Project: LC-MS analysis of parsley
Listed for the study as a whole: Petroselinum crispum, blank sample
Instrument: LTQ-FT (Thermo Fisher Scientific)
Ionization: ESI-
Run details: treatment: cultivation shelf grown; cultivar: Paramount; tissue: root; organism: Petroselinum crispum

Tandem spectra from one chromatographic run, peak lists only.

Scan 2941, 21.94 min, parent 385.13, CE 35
strong (>30%): 339.17

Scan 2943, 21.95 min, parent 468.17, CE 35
strong (>30%): 339.24

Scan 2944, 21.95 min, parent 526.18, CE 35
strong (>30%): 394.00 482.21
medium (5-30%): 286.18 380.29 397.28 411.05 435.21 480.08
weak (<5%): 184.93 382.30

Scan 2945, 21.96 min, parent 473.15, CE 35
strong (>30%): 388.28 453.19 455.18
medium (5-30%): 155.04 155.85 242.07 271.19 278.15 296.14 299.35 339.30 384.22 401.26 427.15 428.98
weak (<5%): 269.24 341.18 380.93 390.40

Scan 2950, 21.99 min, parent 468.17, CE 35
strong (>30%): 339.20

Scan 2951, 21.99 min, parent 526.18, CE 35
strong (>30%): 394.15 482.17
medium (5-30%): 376.21 395.08 434.34 435.15 490.29
weak (<5%): 184.25 450.24 480.26

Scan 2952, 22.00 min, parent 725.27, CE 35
strong (>30%): 383.51 385.04 704.27 705.42
medium (5-30%): 443.02 461.70 525.49 547.12 592.50 593.11 595.22 681.19

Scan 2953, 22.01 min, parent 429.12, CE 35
strong (>30%): 339.16 383.22
medium (5-30%): 297.03 340.06 341.22 411.32
weak (<5%): 385.26

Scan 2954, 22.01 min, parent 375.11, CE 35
strong (>30%): 339.17

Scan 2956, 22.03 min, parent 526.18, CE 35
strong (>30%): 394.21 482.00
medium (5-30%): 480.17
weak (<5%): 262.11 339.13 365.09 434.37 509.38

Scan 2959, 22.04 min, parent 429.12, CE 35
strong (>30%): 339.24 383.17
medium (5-30%): 297.08 341.07 411.15
weak (<5%): 236.87

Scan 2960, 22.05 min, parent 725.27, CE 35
strong (>30%): 383.21
medium (5-30%): 385.24 443.14 569.31 625.26 633.22 704.66 705.43 706.61 708.24
weak (<5%): 341.38 547.58 593.20

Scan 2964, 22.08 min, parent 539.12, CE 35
strong (>30%): 199.10
medium (5-30%): 155.17 170.91 230.16 316.57 328.94 341.39 390.35 391.19 393.92 406.90 409.28 432.94 447.22 455.43 467.37 503.04
weak (<5%): 389.20 520.98

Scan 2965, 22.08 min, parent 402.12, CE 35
strong (>30%): 219.18 384.27
medium (5-30%): 181.29 186.99 246.98 339.24 340.00 383.48 385.12

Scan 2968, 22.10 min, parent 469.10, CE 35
strong (>30%): 339.15 385.02 422.94
medium (5-30%): 340.29 424.38
weak (<5%): 241.21 287.77 383.45 425.32

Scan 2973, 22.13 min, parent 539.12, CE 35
strong (>30%): 198.82 521.33
medium (5-30%): 154.90 173.21 193.11 288.51 408.17 409.60 455.49 479.28 493.12 495.16 501.39 520.21 522.32
weak (<5%): 411.02 446.88

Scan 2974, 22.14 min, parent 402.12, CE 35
strong (>30%): 304.14 306.01 310.29 314.31 356.78 384.47
medium (5-30%): 302.35 355.86 383.08

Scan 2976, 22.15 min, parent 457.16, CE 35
strong (>30%): 339.21 383.17
medium (5-30%): 192.17 232.13 334.17 341.21 367.21 372.00 381.35 385.32 399.18 412.85 435.19 437.28 439.19
weak (<5%): 292.71 309.41

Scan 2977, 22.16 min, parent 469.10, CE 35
strong (>30%): 339.23 422.95
medium (5-30%): 340.28 385.16
weak (<5%): 383.31

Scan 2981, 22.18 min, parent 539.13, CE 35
strong (>30%): 199.02 407.11 422.27 459.41 493.03 501.22 521.42
medium (5-30%): 155.04 262.40 288.02 347.12 383.16 447.16 451.10 452.92 454.73 479.35 495.04 522.35
weak (<5%): 503.34

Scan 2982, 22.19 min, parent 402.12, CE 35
strong (>30%): 150.95
medium (5-30%): 152.79 179.21 224.10 247.02 302.12 305.97 355.93 361.64 366.45 383.28 384.27

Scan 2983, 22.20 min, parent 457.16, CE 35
strong (>30%): 338.71 339.38
medium (5-30%): 191.21 242.14 275.32 305.28 341.39 360.84 365.31 367.29 395.42
weak (<5%): 228.95 294.02 337.34 409.35 412.52 440.25

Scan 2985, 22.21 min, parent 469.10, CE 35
strong (>30%): 339.15 385.01 422.94
medium (5-30%): 340.28
weak (<5%): 307.38

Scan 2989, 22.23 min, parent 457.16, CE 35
strong (>30%): 339.34 340.77 410.18 439.13
medium (5-30%): 143.07 244.14 319.12 364.11 365.03 372.84 381.06 381.91 383.03 412.86 413.58 427.10

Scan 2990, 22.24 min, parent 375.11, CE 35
strong (>30%): 339.24

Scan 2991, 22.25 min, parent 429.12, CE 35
strong (>30%): 339.22 383.23
medium (5-30%): 340.22 397.13
weak (<5%): 149.00 191.08 297.20 341.26 357.20 411.23

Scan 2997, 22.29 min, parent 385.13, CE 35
strong (>30%): 339.17

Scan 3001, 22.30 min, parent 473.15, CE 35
strong (>30%): 343.18 426.92 453.39 455.19
medium (5-30%): 256.37 326.36 339.05 344.42 358.19 367.96 381.44 383.27 386.97 388.11 401.25 425.86 427.65 437.08
weak (<5%): 269.25 307.46 428.88

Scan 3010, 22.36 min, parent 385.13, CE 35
strong (>30%): 339.19

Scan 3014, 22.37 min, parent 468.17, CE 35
strong (>30%): 339.26
medium (5-30%): 406.36 423.43
weak (<5%): 249.24

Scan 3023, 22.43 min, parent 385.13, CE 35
strong (>30%): 339.17

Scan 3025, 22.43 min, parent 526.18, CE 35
strong (>30%): 393.74 482.12
medium (5-30%): 186.16 246.00 336.94 348.78 376.30 394.36
weak (<5%): 323.14 344.15 383.27 408.21 483.31

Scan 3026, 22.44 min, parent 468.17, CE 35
strong (>30%): 339.23
medium (5-30%): 422.09 450.61
weak (<5%): 293.44 334.94 364.14 423.37 424.29

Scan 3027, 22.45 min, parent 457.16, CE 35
strong (>30%): 174.99 306.20 329.21 334.19 339.46 363.51 414.23 420.57 440.06 440.80
medium (5-30%): 200.22 270.88 296.24 311.87 340.79 353.06 353.79 395.28 423.39 428.33 428.98

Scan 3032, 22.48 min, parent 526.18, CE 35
strong (>30%): 394.14 482.15
medium (5-30%): 184.04 185.76 359.14 395.07 435.41 489.83
weak (<5%): 293.15 295.55 347.85 397.50

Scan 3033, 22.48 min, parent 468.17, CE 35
strong (>30%): 339.25
medium (5-30%): 384.08
weak (<5%): 249.26 394.13

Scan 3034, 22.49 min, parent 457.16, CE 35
strong (>30%): 270.98 340.14 367.12 412.16 414.01 421.40 439.21
medium (5-30%): 286.95 299.90 305.84 312.17 313.17 326.01 339.15 342.22 354.80 358.22 369.60 398.06 420.22 430.92 441.11

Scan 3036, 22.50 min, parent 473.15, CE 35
strong (>30%): 306.22 340.93 427.04 453.48 455.37
medium (5-30%): 268.48 339.20 355.21 358.14 386.83 401.23 409.43 454.73
weak (<5%): 406.87 430.12

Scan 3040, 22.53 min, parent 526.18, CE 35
strong (>30%): 394.09 482.05
medium (5-30%): 508.17
weak (<5%): 185.84 364.21 406.07 466.40

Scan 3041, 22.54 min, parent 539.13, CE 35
strong (>30%): 199.04 383.25 421.30 447.07 501.78 521.56
medium (5-30%): 256.14 405.00 409.11 449.17 493.09 507.37 509.78

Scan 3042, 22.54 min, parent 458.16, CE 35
strong (>30%): 296.12 306.18 341.46 414.11 424.34
medium (5-30%): 201.22 206.19 258.05 281.28 339.47 357.03 362.33 365.83 396.06 399.98 420.25 422.31 440.05 441.08

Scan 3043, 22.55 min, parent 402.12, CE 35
strong (>30%): 273.05 284.05 301.95 313.89 340.05 383.22
medium (5-30%): 137.01 254.27 296.43 317.71 339.17 343.12 355.93 358.18 359.23 384.21

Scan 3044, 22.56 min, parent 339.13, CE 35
strong (>30%): 207.07
medium (5-30%): 161.06 208.11

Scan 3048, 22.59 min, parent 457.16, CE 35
strong (>30%): 231.21 276.24 295.88 339.10 341.30 357.48 397.28 413.38
medium (5-30%): 189.03 264.27 294.32 297.61 337.56 343.03 370.57 381.41 407.28 412.32

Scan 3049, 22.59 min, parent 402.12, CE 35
strong (>30%): 355.95 358.20
medium (5-30%): 191.05 284.16 305.95 310.13 311.78 313.94 340.47 359.19 366.13

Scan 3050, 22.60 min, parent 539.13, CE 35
strong (>30%): 199.02 287.87 383.46 393.34 501.28 503.40
medium (5-30%): 242.16 339.36 349.19 409.08 447.19 455.32 477.59 481.07 492.75 518.91 521.42

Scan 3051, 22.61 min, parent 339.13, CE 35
strong (>30%): 207.05 208.04
medium (5-30%): 160.98

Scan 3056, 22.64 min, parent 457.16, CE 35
strong (>30%): 281.25 339.38
medium (5-30%): 169.03 173.02 175.07 270.25 288.13 313.96 338.76 341.14 409.34 411.30 412.92 439.27 456.92
weak (<5%): 172.06 208.93

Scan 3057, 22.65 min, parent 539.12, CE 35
strong (>30%): 198.86 213.11 327.12 335.32 383.02 389.18 403.26 408.21 420.17 492.77 503.40 521.21
medium (5-30%): 155.22 220.95 270.91 317.50 329.07 390.11 397.41 421.03 485.23 522.14

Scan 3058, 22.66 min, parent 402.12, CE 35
strong (>30%): 231.43 284.02 302.17 356.12 358.17 384.14
medium (5-30%): 237.20 249.22 304.20 306.08 314.36 342.04 385.27

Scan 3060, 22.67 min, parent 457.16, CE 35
strong (>30%): 288.51 343.42 375.42 408.38 441.30
medium (5-30%): 154.96 227.01 272.10 293.19 333.00 341.00 358.59 364.06 383.25 387.18 398.93 423.38

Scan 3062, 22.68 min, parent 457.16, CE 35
strong (>30%): 288.09 298.24 393.16
medium (5-30%): 142.95 175.23 269.08 281.07 319.35 341.17 356.27 395.06 411.32 413.39 419.07 421.14 439.23
weak (<5%): 385.30

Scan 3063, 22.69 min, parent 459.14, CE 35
strong (>30%): 274.71 286.30 288.23 326.29 339.06 355.07 359.15 375.16 422.75 426.83 441.16
medium (5-30%): 226.10 247.07 259.22 306.16 327.21 341.08 386.09 394.15 395.23 413.05 415.19

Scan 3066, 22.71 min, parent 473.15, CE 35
strong (>30%): 268.24 341.36 427.10 429.77 453.23 454.47 455.46
medium (5-30%): 133.20 165.07 270.05 356.95 358.15 373.14 385.27 393.17 401.32 428.96
weak (<5%): 389.06

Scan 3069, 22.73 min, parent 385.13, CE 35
strong (>30%): 340.20
medium (5-30%): 339.16

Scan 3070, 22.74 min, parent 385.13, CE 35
strong (>30%): 341.19
medium (5-30%): 340.47
weak (<5%): 339.28

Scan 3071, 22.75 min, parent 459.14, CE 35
strong (>30%): 163.32 190.92 193.96 271.90 275.38 279.02 289.81 305.11 331.10 352.95 383.42 387.93 397.15 399.15 440.26 441.18 450.21
medium (5-30%): 265.90 325.06 328.40 354.81 412.84

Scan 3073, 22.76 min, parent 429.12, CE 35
strong (>30%): 339.07 383.20
medium (5-30%): 297.20 341.28 385.05
weak (<5%): 237.07 371.66 393.04

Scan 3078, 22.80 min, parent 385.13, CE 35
strong (>30%): 339.18

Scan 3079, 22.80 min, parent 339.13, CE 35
strong (>30%): 207.11
medium (5-30%): 161.01

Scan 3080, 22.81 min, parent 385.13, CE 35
strong (>30%): 340.19
medium (5-30%): 339.24

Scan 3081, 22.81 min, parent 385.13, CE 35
strong (>30%): 341.21
medium (5-30%): 340.38
weak (<5%): 339.14

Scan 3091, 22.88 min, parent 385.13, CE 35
strong (>30%): 339.16
